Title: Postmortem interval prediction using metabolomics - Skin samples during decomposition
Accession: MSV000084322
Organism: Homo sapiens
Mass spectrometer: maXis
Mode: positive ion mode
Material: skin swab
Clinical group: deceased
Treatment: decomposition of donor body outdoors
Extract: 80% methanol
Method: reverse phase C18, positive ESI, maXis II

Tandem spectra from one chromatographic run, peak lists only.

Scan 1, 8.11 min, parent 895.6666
intense: 459.3201 / 460.3302
moderate: 158.0929 / 169.1331 / 211.1307 / 411.3657 / 458.3740 / 459.2150 / 459.2523 / 460.3095 / 464.3081 / 489.3206 / 893.6217 / 895.6581

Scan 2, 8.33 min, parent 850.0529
intense: 808.0087 / 850.0478
moderate: 199.0939 / 246.9260 / 445.2443 / 451.3455 / 481.1518 / 521.4138 / 543.9226 / 545.2116 / 730.2372 / 831.5763 / 847.5250 / 847.5665

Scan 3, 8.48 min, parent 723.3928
intense: 723.3912
moderate: 290.2445 / 297.1451 / 313.2791 / 337.1126 / 365.3004 / 423.2480 / 424.1883 / 611.2546 / 612.2468 / 667.3219 / 721.3724 / 721.4184 / 721.5111

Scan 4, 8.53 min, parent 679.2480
intense: 337.0979 / 365.1303 / 366.1446
moderate: 175.1240 / 299.2442 / 338.0677 / 338.1102 / 365.0492 / 365.0862 / 366.0984 / 389.2515 / 421.2142 / 676.4305 / 677.4553

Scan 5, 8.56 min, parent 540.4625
intense: 540.4555
moderate: 109.0626 / 138.0712 / 156.0983 / 157.0865 / 174.1200 / 175.1192 / 183.0804 / 223.1553 / 279.2378 / 283.2843 / 409.3834 / 527.3971 / 538.5316

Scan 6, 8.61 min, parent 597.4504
intense: 169.0510 / 423.3488 / 424.3631 / 595.5021
moderate: 103.0353 / 119.0881 / 189.1121 / 255.2261 / 280.2211 / 328.1879 / 453.3491 / 594.4960 / 595.4645 / 597.4529

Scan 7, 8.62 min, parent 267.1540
intense: 267.1512
moderate: 143.1222 / 189.1307 / 249.1241

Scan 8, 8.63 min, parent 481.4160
intense: 481.4197
moderate: 127.0791 / 139.1041 / 145.0852 / 153.1738 / 158.1133 / 165.1695 / 173.0426 / 173.1157 / 175.1455 / 205.1915 / 353.2888 / 447.4200 / 461.3567

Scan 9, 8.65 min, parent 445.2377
intense: 96.0861 / 442.3447 / 443.3378 / 445.2387
moderate: 149.0988 / 179.0707 / 209.2245 / 225.0106 / 256.2686 / 259.0374 / 315.0922 / 359.0333 / 407.3187 / 443.2488

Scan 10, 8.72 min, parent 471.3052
intense: 195.1307 / 215.1171 / 235.2201 / 243.0944 / 253.2161 / 305.3032 / 394.3650 / 399.3413 / 410.4114 / 423.4157 / 429.3697 / 431.3875 / 449.4011 / 469.3814

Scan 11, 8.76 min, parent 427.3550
intense: 427.3517
moderate: 95.0765 / 97.0946 / 135.1222 / 149.1308 / 173.0976 / 175.0939 / 217.1907 / 218.1964 / 235.1545 / 393.3474 / 409.3170 / 409.3325 / 411.3615

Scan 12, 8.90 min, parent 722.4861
intense: 495.2656 / 663.4509 / 664.4598
moderate: 327.0801 / 383.1385 / 439.2007 / 440.2034 / 496.2520 / 551.3331 / 552.3324 / 607.3916 / 608.3466 / 608.3912 / 685.4445

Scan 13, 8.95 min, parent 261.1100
intense: 261.1093
faint: 168.1441

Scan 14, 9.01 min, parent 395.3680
intense: 133.1013 / 159.1221 / 161.1346 / 175.1541 / 221.1910 / 227.1635 / 254.1810 / 393.3742
moderate: 105.0741 / 153.1588 / 163.1476 / 201.1599 / 379.3856 / 393.3167

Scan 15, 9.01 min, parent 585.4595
intense: 397.3532 / 411.3615 / 412.3643 / 583.4605
moderate: 157.1034 / 157.1246 / 193.1240 / 283.2720 / 301.0955 / 301.1430 / 302.2845 / 394.3705 / 409.3652 / 583.3942

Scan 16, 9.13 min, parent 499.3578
intense: 102.0481 / 185.1531 / 189.8839 / 215.0637 / 215.1131 / 252.1310 / 261.0981 / 348.1993 / 465.2785

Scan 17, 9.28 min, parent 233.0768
intense: 233.0784
moderate: 125.8378 / 145.9718

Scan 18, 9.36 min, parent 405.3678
intense: 90.0574 / 96.0858 / 119.0908 / 148.9910 / 161.1219 / 163.0788 / 164.0752 / 181.0802 / 189.1662 / 197.1466 / 205.1972 / 337.1069 / 389.4104 / 403.2513

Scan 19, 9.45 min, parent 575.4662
intense: 365.1306 / 575.4602
moderate: 189.0918 / 197.1288 / 261.1019 / 261.1122 / 291.2031 / 312.3061 / 319.2041 / 321.2476 / 337.0724 / 337.0962 / 365.0948 / 573.4957

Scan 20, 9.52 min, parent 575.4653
intense: 365.1091 / 575.4596
moderate: 149.0939 / 256.2337 / 261.1116 / 262.1197 / 275.2496 / 319.2222 / 337.0925 / 338.0806 / 365.1395 / 366.1193 / 395.3792 / 573.4423

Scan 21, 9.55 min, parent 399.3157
intense: 153.0945 / 163.0806 / 196.8860 / 199.0798 / 247.1940 / 282.2843 / 393.3062 / 397.2452 / 397.3812
moderate: 397.3229

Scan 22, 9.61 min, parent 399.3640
intense: 397.3732 / 399.3604
moderate: 81.0683 / 109.0571 / 164.1604 / 189.1329 / 189.1548 / 192.1829 / 201.1702 / 205.1530 / 215.1491 / 244.2038 / 378.9762 / 397.2985

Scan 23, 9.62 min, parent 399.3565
intense: 399.3513
moderate: 79.0528 / 109.1039 / 132.0960 / 133.1075 / 163.0471 / 177.1677 / 178.1348 / 183.1147 / 184.1156 / 257.2026 / 299.1509 / 397.3113 / 397.3705

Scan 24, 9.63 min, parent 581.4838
intense: 411.2852 / 411.3535
moderate: 93.0727 / 157.0875 / 159.1189 / 190.0852 / 199.1557 / 215.1640 / 255.1447 / 279.2136 / 330.2241 / 411.2021 / 412.3246 / 413.3602

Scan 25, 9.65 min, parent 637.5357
intense: 637.5363
moderate: 111.0792 / 135.1217 / 167.1054 / 235.1211 / 253.1974 / 260.2403 / 309.2785 / 325.2001 / 381.3336 / 425.4520 / 620.5969 / 634.4541 / 635.5208

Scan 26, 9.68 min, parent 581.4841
intense: 581.4858
moderate: 97.0985 / 175.1014 / 230.0442 / 231.0581 / 233.1924 / 262.2543 / 295.2123 / 411.3745 / 412.3454 / 417.3095 / 423.3741 / 579.4690 / 579.5062

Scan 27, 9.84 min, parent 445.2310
intense: 259.0336 / 300.1594 / 315.0851 / 316.0959 / 390.1600 / 429.4270 / 443.1155 / 443.2706 / 443.3410
moderate: 343.1479 / 422.6597

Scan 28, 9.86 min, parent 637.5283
intense: 637.5294
moderate: 123.1077 / 161.1229 / 209.0779 / 286.2444 / 331.2086 / 505.3254 / 516.3355 / 635.5385
faint: 233.1749 / 337.1098 / 365.1213 / 603.4511 / 635.4899

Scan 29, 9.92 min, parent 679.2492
intense: 337.1027 / 365.1337
moderate: 338.1074 / 366.1404 / 367.1407
faint: 226.9525 / 366.0438
